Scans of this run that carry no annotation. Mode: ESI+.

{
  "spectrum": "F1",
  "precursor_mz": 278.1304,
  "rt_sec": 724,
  "masses": [81.032,105.069,109.064,123.043,133.065,146.072,147.079,151.073,169.100,175.075,197.094,203.071,215.105,243.094],
  "heights": [23,28,29,13,73,46,14,100,15,23,15,13,14,12]
}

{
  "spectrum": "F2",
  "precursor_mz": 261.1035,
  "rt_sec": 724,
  "masses": [81.033,105.070,109.063,129.070,133.063,147.079,151.075,155.083,157.065,173.095,175.077,183.079,185.061,203.071],
  "heights": [31,26,32,36,35,31,100,35,36,45,27,28,58,32]
}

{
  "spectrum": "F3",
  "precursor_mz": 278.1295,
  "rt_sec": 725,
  "masses": [81.033,81.068,105.069,109.064,123.042,133.064,134.066,146.073,147.080,151.074,173.095,175.075,197.096,215.106],
  "heights": [22,12,26,27,20,62,15,59,26,100,14,23,23,13]
}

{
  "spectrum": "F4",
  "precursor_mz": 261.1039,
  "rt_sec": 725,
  "masses": [91.053,105.069,109.063,129.069,133.064,147.080,151.074,155.082,157.064,159.079,173.094,183.081,185.060,203.070],
  "heights": [36,28,30,38,34,31,100,32,54,52,58,31,57,48]
}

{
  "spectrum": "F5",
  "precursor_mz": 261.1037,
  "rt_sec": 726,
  "masses": [91.054,105.068,109.065,129.069,133.063,147.079,151.075,155.083,157.064,159.078,173.095,183.078,185.060,203.069],
  "heights": [36,40,40,42,39,35,100,36,53,46,65,37,40,43]
}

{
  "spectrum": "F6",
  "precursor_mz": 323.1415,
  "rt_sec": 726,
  "masses": [80.058,83.048,84.052,109.074,121.062,131.081,133.061,135.114,137.095,143.038,147.076,149.099,159.079,199.124],
  "heights": [5,100,11,8,10,5,9,5,6,6,6,17,5,5]
}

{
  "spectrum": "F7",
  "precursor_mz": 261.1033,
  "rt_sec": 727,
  "masses": [81.032,105.069,129.071,133.064,145.098,151.074,155.083,157.063,158.071,159.080,172.087,173.095,185.057,203.070],
  "heights": [29,29,28,30,32,100,41,41,24,39,24,46,41,41]
}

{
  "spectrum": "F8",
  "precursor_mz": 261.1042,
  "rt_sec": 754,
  "masses": [79.054,81.033,81.069,105.069,123.043,129.067,131.085,133.063,147.080,151.074,155.084,157.064,159.080,173.094],
  "heights": [63,45,55,73,46,51,44,67,67,100,46,53,46,43]
}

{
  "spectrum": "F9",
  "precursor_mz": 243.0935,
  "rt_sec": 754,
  "masses": [91.054,105.070,117.070,123.045,129.069,133.063,143.087,145.067,146.077,147.076,154.080,157.062,182.067,197.099],
  "heights": [12,100,12,11,17,78,11,11,15,18,13,12,14,12]
}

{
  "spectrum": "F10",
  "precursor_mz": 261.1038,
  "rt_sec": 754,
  "masses": [79.053,81.069,105.069,107.047,109.064,129.070,133.064,147.078,151.075,157.064,173.095,175.074,185.059,203.068],
  "heights": [66,49,81,58,51,52,70,57,100,46,53,60,48,53]
}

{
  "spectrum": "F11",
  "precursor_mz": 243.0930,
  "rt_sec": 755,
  "masses": [79.053,91.053,105.069,117.069,129.068,133.063,145.065,146.073,154.077,155.084,156.089,169.098,173.095,182.070],
  "heights": [10,9,100,9,13,70,9,14,16,14,9,12,10,11]
}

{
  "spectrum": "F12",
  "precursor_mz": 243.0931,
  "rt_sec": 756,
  "masses": [79.053,105.069,106.073,123.043,129.069,133.065,145.060,146.070,147.079,154.074,155.084,169.100,182.071,197.095],
  "heights": [12,100,9,11,9,46,9,9,9,10,10,11,9,9]
}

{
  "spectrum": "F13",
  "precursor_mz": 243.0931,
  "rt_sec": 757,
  "masses": [79.053,81.069,91.054,105.069,106.071,123.046,129.068,133.064,141.067,146.070,154.077,155.083,169.099,182.070],
  "heights": [13,10,10,100,12,9,11,71,11,15,18,16,16,13]
}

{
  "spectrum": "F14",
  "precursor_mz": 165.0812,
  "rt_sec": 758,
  "masses": [67.053,77.039,79.053,91.054,92.057,93.069,103.056,104.061,115.054,117.069,118.075,119.084,120.090,147.080],
  "heights": [6,9,16,100,5,9,8,10,7,27,5,34,6,11]
}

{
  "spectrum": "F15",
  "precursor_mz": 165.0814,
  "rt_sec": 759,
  "masses": [65.039,77.039,78.044,79.055,91.054,93.070,103.054,104.061,115.054,117.069,118.072,119.085,129.067,147.081],
  "heights": [3,6,6,16,100,8,23,9,9,21,6,36,4,9]
}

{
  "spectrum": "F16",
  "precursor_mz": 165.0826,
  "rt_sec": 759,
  "masses": [67.052,77.039,78.044,79.050,91.054,92.056,93.069,95.012,103.056,104.060,105.069,117.073,119.084,147.078],
  "heights": [6,9,5,9,100,7,8,5,14,18,9,14,25,8]
}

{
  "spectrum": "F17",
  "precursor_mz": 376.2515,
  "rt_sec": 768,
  "masses": [145.100,209.126,292.201,293.190,293.356,294.192,302.182,303.180,358.266,376.256],
  "heights": [3,6,20,11,2,2,19,3,3,100]
}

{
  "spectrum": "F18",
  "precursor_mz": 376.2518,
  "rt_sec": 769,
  "masses": [209.128,218.129,265.234,274.204,275.171,292.201,293.187,302.182,302.284,302.349,303.178,304.209,358.253,359.270],
  "heights": [15,18,10,9,15,84,90,100,12,12,30,10,32,11]
}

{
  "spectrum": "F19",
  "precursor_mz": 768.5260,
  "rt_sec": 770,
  "masses": [246.230,376.258,377.267,378.237,393.285,394.288,395.277,523.606,559.496,585.187,592.726],
  "heights": [4,100,24,4,87,27,4,6,5,4,5]
}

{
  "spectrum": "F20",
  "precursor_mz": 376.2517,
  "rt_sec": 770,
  "masses": [208.147,209.130,210.122,218.125,219.106,274.194,275.178,292.202,293.187,294.188,302.185,302.308,303.187,358.245],
  "heights": [12,42,11,13,6,7,14,46,97,12,100,7,25,14]
}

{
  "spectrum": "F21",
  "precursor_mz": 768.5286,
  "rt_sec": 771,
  "masses": [376.257,377.265,393.285,394.280,395.293],
  "heights": [100,27,76,22,4]
}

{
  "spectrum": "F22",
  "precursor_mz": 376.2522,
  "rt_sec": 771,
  "masses": [126.054,208.139,209.127,210.134,218.134,275.170,292.200,293.190,294.189,302.184,303.188,358.243,359.252,376.257],
  "heights": [1,1,6,1,1,2,10,8,2,12,3,2,1,100]
}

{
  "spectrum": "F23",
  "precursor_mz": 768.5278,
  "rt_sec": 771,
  "masses": [376.258,376.391,376.428,377.259,378.272,393.284,394.284,395.283,395.326],
  "heights": [100,3,5,33,3,79,20,4,3]
}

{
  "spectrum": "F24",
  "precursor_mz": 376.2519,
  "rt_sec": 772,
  "masses": [126.051,208.142,209.127,210.129,218.127,275.176,276.182,292.199,293.185,294.190,302.186,303.189,358.248,359.253],
  "heights": [4,4,43,7,11,9,4,69,66,15,100,20,21,7]
}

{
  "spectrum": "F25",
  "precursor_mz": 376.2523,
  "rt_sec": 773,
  "masses": [57.072,85.067,209.128,210.131,218.123,275.175,292.203,293.186,294.184,302.186,303.183,303.236,358.249,376.257],
  "heights": [1,1,7,1,1,2,10,9,2,16,3,1,2,100]
}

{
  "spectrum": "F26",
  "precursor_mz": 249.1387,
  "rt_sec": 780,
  "masses": [79.056,81.033,83.049,84.053,93.068,95.011,105.071,119.082,129.077,133.064,136.088,147.074,149.102,151.074],
  "heights": [6,13,100,11,8,39,10,8,6,21,8,8,6,47]
}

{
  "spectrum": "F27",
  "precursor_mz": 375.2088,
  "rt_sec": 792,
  "masses": [67.053,83.049,95.048,163.072,177.125,191.148,192.143,201.124,241.191,269.189,292.203,297.181,302.190,315.193],
  "heights": [30,100,85,17,25,39,18,73,17,21,23,17,23,37]
}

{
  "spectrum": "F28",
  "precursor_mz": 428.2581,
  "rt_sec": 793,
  "masses": [95.048,113.094,175.147,191.141,201.127,219.136,231.135,237.147,255.157,269.194,297.176,315.191,333.204,375.209],
  "heights": [73,60,23,69,100,58,27,41,37,30,84,46,23,46]
}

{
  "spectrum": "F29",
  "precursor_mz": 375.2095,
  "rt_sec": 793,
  "masses": [67.053,83.049,95.048,113.098,119.091,177.130,191.145,201.125,202.131,203.147,255.176,269.190,293.181,315.191],
  "heights": [30,56,100,12,9,9,9,46,10,9,9,9,10,30]
}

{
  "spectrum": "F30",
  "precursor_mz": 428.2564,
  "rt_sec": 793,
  "masses": [95.050,113.095,133.100,175.147,191.142,192.144,201.127,219.135,237.149,255.163,297.172,315.198,333.204,375.217],
  "heights": [54,48,21,38,50,21,100,48,23,23,65,25,25,28]
}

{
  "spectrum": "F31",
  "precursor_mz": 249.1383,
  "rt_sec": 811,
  "masses": [69.070,81.034,83.049,85.063,93.069,95.013,95.086,96.013,121.100,122.103,133.081,147.078],
  "heights": [14,7,18,3,12,100,6,6,13,6,3,5]
}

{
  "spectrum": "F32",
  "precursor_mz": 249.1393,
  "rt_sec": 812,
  "masses": [53.041,69.070,83.048,93.069,95.013,96.015,97.062,105.070,111.116,121.102,123.076,147.081,149.095,151.076],
  "heights": [3,15,17,8,100,4,3,4,6,20,3,5,7,6]
}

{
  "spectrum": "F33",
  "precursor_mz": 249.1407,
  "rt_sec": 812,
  "masses": [69.070,81.071,83.049,85.063,91.051,95.013,96.015,105.070,111.117,119.084,121.099,139.114,147.083,151.076],
  "heights": [15,7,13,5,6,100,4,5,4,6,27,4,8,5]
}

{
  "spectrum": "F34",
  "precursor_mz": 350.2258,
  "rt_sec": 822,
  "masses": [113.021,133.104,145.098,147.115,185.130,203.177,204.185,231.138,232.135,238.153,241.196,259.130,287.202,315.196],
  "heights": [12,7,7,32,10,100,22,31,10,7,7,42,23,17]
}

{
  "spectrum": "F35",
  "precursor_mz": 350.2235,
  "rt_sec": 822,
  "masses": [95.083,119.097,121.095,147.117,159.159,185.133,203.179,204.187,231.137,241.194,259.131,287.200,297.178,297.232],
  "heights": [13,8,7,43,7,9,100,14,32,16,23,16,7,12]
}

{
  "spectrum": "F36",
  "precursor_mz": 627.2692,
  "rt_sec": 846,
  "masses": [627.273,627.504],
  "heights": [100,5]
}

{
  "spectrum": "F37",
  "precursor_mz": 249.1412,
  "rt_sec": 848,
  "masses": [83.048,85.063,93.070,95.013,96.014,99.043,105.068,109.063,121.098,122.104,149.058,165.089,166.093,167.067],
  "heights": [15,38,17,100,10,22,7,6,30,9,6,21,6,7]
}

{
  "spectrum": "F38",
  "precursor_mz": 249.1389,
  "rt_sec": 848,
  "masses": [71.047,83.048,85.065,91.052,93.068,95.012,96.014,99.044,105.070,119.084,121.099,122.099,147.076,165.089],
  "heights": [5,10,34,5,11,100,7,20,6,9,26,4,4,20]
}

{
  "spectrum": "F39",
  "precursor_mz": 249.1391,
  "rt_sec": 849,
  "masses": [71.046,81.070,83.047,85.063,93.071,95.012,96.016,99.044,109.065,119.084,121.101,147.079,149.057,165.089],
  "heights": [7,4,9,23,13,100,5,33,5,5,28,5,5,17]
}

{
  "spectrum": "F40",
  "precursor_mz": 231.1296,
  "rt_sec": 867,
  "masses": [79.053,81.033,83.049,91.054,93.067,97.027,105.070,107.084,119.083,121.062,129.067,133.063,135.119,149.096],
  "heights": [8,20,100,10,9,11,17,10,13,15,9,7,12,20]
}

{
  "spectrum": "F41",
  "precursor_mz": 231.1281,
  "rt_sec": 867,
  "masses": [77.042,79.053,81.032,83.048,84.052,91.053,93.072,97.029,105.072,107.083,128.059,133.063,135.115,149.094],
  "heights": [7,9,10,100,13,12,9,11,9,27,4,5,13,15]
}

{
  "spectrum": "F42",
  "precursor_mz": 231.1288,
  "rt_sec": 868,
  "masses": [79.053,81.033,83.048,84.051,91.054,93.072,97.028,105.069,107.085,119.081,133.062,135.115,149.093,172.087],
  "heights": [7,9,100,5,8,6,6,16,9,5,7,17,17,6]
}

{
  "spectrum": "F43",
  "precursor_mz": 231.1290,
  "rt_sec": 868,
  "masses": [79.054,81.033,83.048,91.054,93.070,95.047,97.028,105.069,107.085,119.086,121.065,133.064,135.116,149.095],
  "heights": [7,13,100,6,12,5,11,12,15,5,5,6,13,24]
}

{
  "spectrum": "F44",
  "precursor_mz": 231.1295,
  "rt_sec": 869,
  "masses": [79.054,81.034,83.048,84.053,91.054,93.069,97.028,105.070,107.086,129.069,131.087,133.066,135.115,149.094],
  "heights": [9,14,100,6,10,12,6,14,14,5,5,8,14,22]
}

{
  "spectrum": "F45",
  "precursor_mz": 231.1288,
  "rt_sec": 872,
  "masses": [69.035,79.053,81.033,83.048,84.053,91.054,93.070,97.028,105.069,107.085,131.084,133.066,135.116,149.095],
  "heights": [5,8,11,100,5,9,10,8,14,11,5,6,13,24]
}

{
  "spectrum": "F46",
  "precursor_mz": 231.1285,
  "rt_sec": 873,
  "masses": [79.054,81.033,83.048,91.055,93.069,95.048,97.029,105.069,107.084,119.084,121.064,133.065,135.116,149.094],
  "heights": [9,12,100,8,13,4,6,15,12,6,4,7,11,26]
}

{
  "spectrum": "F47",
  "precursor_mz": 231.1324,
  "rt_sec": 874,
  "masses": [77.036,79.052,81.033,83.048,84.050,91.054,93.068,97.027,105.071,107.085,129.070,133.063,135.115,149.094],
  "heights": [5,7,14,100,6,9,12,6,16,12,5,6,14,22]
}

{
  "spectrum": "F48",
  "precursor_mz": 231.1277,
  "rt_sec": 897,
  "masses": [79.053,81.033,83.048,91.054,93.070,95.049,105.068,107.047,107.085,130.071,131.088,133.062,135.124,149.097],
  "heights": [10,16,100,22,18,8,16,8,12,8,9,11,12,27]
}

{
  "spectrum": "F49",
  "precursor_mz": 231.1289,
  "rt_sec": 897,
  "masses": [77.037,79.055,81.033,81.068,83.048,91.053,93.069,97.026,105.071,107.086,133.067,135.114,143.084,149.096],
  "heights": [6,9,14,8,100,9,10,11,10,16,10,19,7,23]
}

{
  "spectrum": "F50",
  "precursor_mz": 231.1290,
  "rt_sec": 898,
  "masses": [67.053,79.053,81.034,83.049,84.053,91.055,93.070,97.027,105.069,107.086,119.086,133.067,135.117,149.096],
  "heights": [7,9,18,100,7,12,17,11,18,17,9,7,14,27]
}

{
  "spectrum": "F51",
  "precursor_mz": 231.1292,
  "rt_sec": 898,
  "masses": [79.053,81.033,83.048,84.055,91.053,93.070,97.028,105.069,107.086,128.060,131.083,133.062,135.116,149.096],
  "heights": [9,12,100,5,13,12,12,17,17,6,7,6,13,24]
}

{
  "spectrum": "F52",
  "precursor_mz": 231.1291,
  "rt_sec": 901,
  "masses": [79.053,81.032,83.048,84.051,91.055,93.070,95.048,97.028,105.070,107.086,119.085,133.064,135.115,149.095],
  "heights": [9,12,100,5,12,13,5,7,15,15,5,7,18,24]
}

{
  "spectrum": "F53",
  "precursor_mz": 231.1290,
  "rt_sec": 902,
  "masses": [69.034,79.054,81.032,83.049,84.051,91.054,93.070,97.027,105.069,107.086,121.065,133.066,135.116,149.095],
  "heights": [5,6,9,100,6,11,9,7,17,11,5,8,13,24]
}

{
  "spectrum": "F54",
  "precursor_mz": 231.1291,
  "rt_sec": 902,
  "masses": [79.053,81.033,83.049,84.051,91.054,93.069,95.048,97.028,105.069,107.084,119.086,133.063,135.115,149.096],
  "heights": [9,17,100,5,12,15,5,9,16,15,5,10,14,24]
}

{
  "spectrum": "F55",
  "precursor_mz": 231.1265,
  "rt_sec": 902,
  "masses": [79.053,81.032,83.048,84.054,91.053,93.069,95.048,97.027,105.070,107.084,119.084,133.065,135.117,149.095],
  "heights": [10,19,100,6,16,15,6,10,20,18,7,9,15,25]
}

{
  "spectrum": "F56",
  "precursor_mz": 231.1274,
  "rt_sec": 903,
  "masses": [79.053,81.033,83.049,84.052,91.054,93.069,97.029,105.069,107.085,119.085,128.061,129.070,135.117,149.095],
  "heights": [6,16,100,7,9,13,9,17,14,6,5,8,12,20]
}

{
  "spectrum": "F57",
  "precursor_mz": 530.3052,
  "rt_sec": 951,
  "masses": [181.049,195.114,201.160,203.178,204.182,293.100,294.106,383.195,439.205,459.247,477.264,495.272,496.273,496.338],
  "heights": [14,9,16,94,17,63,15,8,16,8,18,100,35,14]
}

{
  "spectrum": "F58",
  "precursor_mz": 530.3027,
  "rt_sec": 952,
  "masses": [145.102,195.110,201.163,203.176,204.187,275.089,293.097,294.097,383.222,384.221,439.201,478.257,495.272,496.277],
  "heights": [9,11,21,100,13,8,47,9,11,9,12,9,95,25]
}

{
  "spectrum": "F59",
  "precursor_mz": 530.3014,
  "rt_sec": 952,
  "masses": [147.117,151.064,201.163,203.182,204.181,293.100,294.099,383.215,477.264,478.260,495.271,495.439,496.280,497.268],
  "heights": [9,8,11,79,12,49,9,8,14,9,100,9,43,9]
}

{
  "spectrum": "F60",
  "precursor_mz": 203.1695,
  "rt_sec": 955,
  "masses": [69.068,79.054,81.070,91.054,93.070,95.084,105.069,107.086,109.101,119.086,121.100,133.100,147.116,161.132],
  "heights": [28,16,38,54,19,35,100,24,31,43,25,62,65,19]
}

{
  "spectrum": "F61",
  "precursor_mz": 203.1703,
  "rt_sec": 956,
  "masses": [67.054,69.070,79.053,81.069,91.053,93.069,95.085,105.068,107.088,109.101,119.085,133.100,147.117,161.132],
  "heights": [21,14,22,33,46,17,28,100,16,25,47,50,52,22]
}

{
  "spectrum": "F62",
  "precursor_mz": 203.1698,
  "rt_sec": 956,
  "masses": [67.053,79.054,81.070,91.055,93.070,95.085,105.069,107.085,109.100,119.085,121.103,133.100,147.116,161.130],
  "heights": [19,15,30,42,26,33,100,18,16,48,12,37,52,11]
}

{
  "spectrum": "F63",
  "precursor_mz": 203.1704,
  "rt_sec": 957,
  "masses": [67.054,69.070,79.055,81.069,91.053,93.069,95.084,105.069,107.083,119.085,133.102,145.098,147.116,161.131],
  "heights": [26,11,13,21,48,26,32,100,20,49,33,13,51,15]
}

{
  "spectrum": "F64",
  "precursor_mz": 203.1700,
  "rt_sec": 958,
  "masses": [67.054,79.053,81.069,91.054,93.070,95.087,105.069,107.085,109.101,119.083,133.100,145.099,147.116,161.132],
  "heights": [20,19,29,44,20,30,100,20,22,62,51,14,65,17]
}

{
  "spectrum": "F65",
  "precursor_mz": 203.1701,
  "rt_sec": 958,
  "masses": [67.054,79.052,81.069,91.054,93.069,95.087,105.069,107.086,109.100,119.085,133.101,145.099,147.117,161.129],
  "heights": [18,19,31,39,24,25,100,25,18,67,44,13,50,17]
}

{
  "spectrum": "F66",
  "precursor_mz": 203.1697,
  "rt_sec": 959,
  "masses": [67.055,69.069,79.053,81.069,91.053,93.069,95.085,105.069,109.100,119.086,121.100,133.101,145.100,147.116],
  "heights": [16,12,19,23,47,26,27,100,16,44,11,36,12,59]
}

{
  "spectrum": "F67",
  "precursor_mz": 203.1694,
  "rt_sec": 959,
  "masses": [67.054,79.053,81.070,91.053,93.070,95.086,105.069,107.086,109.100,119.085,133.099,145.101,147.116,161.130],
  "heights": [20,20,29,58,25,27,100,27,28,66,48,18,60,23]
}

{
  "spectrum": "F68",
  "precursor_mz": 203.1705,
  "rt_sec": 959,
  "masses": [67.054,69.070,79.054,81.068,91.053,93.069,95.086,105.070,107.085,109.101,119.085,121.100,133.101,147.115],
  "heights": [17,18,18,32,39,18,22,100,28,23,63,19,40,60]
}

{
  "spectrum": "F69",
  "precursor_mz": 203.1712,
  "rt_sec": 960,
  "masses": [67.054,79.054,81.069,91.053,93.069,95.085,105.070,107.084,109.100,119.084,121.099,133.100,147.116,161.130],
  "heights": [25,24,34,47,20,34,100,21,16,56,20,46,54,20]
}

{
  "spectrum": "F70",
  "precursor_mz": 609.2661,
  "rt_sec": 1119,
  "masses": [360.142,376.254,609.272],
  "heights": [4,5,100]
}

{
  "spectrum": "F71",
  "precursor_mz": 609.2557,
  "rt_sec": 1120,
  "masses": [609.269],
  "heights": [100]
}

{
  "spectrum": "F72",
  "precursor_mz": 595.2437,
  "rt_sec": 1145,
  "masses": [419.173,535.220,595.249],
  "heights": [4,6,100]
}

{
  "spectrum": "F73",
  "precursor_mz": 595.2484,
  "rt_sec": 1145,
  "masses": [595.251],
  "heights": [100]
}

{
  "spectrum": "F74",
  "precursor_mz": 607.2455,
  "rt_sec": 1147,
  "masses": [341.303,547.240,548.247,579.218,579.265,607.253],
  "heights": [5,5,5,4,4,100]
}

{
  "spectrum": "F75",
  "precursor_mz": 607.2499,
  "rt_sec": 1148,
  "masses": [547.223,607.249],
  "heights": [5,100]
}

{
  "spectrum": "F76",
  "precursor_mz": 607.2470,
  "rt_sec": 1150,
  "masses": [517.520,547.229,547.308,548.227,579.272,580.249,607.253],
  "heights": [2,8,3,2,2,2,100]
}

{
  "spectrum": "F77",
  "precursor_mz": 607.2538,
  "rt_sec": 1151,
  "masses": [504.198,519.233,547.236,548.252,607.254],
  "heights": [2,2,5,2,100]
}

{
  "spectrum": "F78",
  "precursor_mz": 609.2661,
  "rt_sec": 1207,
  "masses": [143.105,544.962,559.351,591.250,607.238,607.286,609.269],
  "heights": [6,5,5,12,12,7,100]
}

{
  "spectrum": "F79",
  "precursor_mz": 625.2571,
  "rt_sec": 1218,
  "masses": [393.115,478.423,521.274,522.328,538.317,539.248,566.242,567.238,581.253,607.251,625.261],
  "heights": [4,4,7,6,7,5,11,5,4,5,100]
}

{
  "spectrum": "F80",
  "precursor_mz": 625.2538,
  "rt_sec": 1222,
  "masses": [452.256,517.160,538.263,539.251,539.365,547.231,565.232,565.280,566.247,581.266,582.286,601.113,607.266,608.263],
  "heights": [21,22,100,35,21,23,68,57,62,51,22,21,72,35]
}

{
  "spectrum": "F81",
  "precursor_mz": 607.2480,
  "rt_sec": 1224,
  "masses": [607.249],
  "heights": [100]
}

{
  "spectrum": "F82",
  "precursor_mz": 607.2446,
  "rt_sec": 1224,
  "masses": [352.314,547.237,607.251],
  "heights": [4,5,100]
}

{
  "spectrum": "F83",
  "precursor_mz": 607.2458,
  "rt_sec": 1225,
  "masses": [252.235,547.229,548.243,555.448],
  "heights": [90,88,100,73]
}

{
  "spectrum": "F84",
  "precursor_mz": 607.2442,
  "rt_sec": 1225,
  "masses": [169.065,197.140,547.207,547.353,548.222,607.248],
  "heights": [5,4,8,4,4,100]
}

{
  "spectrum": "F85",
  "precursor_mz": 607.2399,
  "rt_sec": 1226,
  "masses": [235.149,548.221,548.279],
  "heights": [100,98,93]
}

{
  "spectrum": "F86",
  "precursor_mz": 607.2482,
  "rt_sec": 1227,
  "masses": [547.245,590.140,607.251],
  "heights": [8,4,100]
}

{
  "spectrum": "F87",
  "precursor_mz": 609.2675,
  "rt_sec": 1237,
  "masses": [429.418,549.219,591.274,592.253,592.299,609.267],
  "heights": [5,5,9,9,10,100]
}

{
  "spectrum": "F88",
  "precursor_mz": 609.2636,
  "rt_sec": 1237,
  "masses": [151.149,591.258,592.267,609.268],
  "heights": [5,18,6,100]
}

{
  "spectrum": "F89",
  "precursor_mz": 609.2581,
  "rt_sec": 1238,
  "masses": [205.229,549.256,549.319,559.239,559.290,577.230,591.257,592.265,607.366],
  "heights": [18,14,20,17,21,15,100,40,20]
}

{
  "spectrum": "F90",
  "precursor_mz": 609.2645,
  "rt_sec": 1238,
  "masses": [511.078,531.244,549.257,559.234,591.261,592.261,598.003,602.138,609.268],
  "heights": [2,3,2,3,11,5,2,2,100]
}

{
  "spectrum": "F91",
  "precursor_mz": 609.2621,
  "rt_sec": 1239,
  "masses": [349.215,492.241,531.232,532.241,550.245,559.230,562.277,577.229,591.264,592.259,593.275,607.290,609.269],
  "heights": [1,1,2,1,1,2,1,1,11,5,1,1,100]
}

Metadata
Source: Eremophila recurva
Acquired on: micrOTOF-Q II
Setting: eremean
Material: leaf extract
Phylogenetic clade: h10
Dataset: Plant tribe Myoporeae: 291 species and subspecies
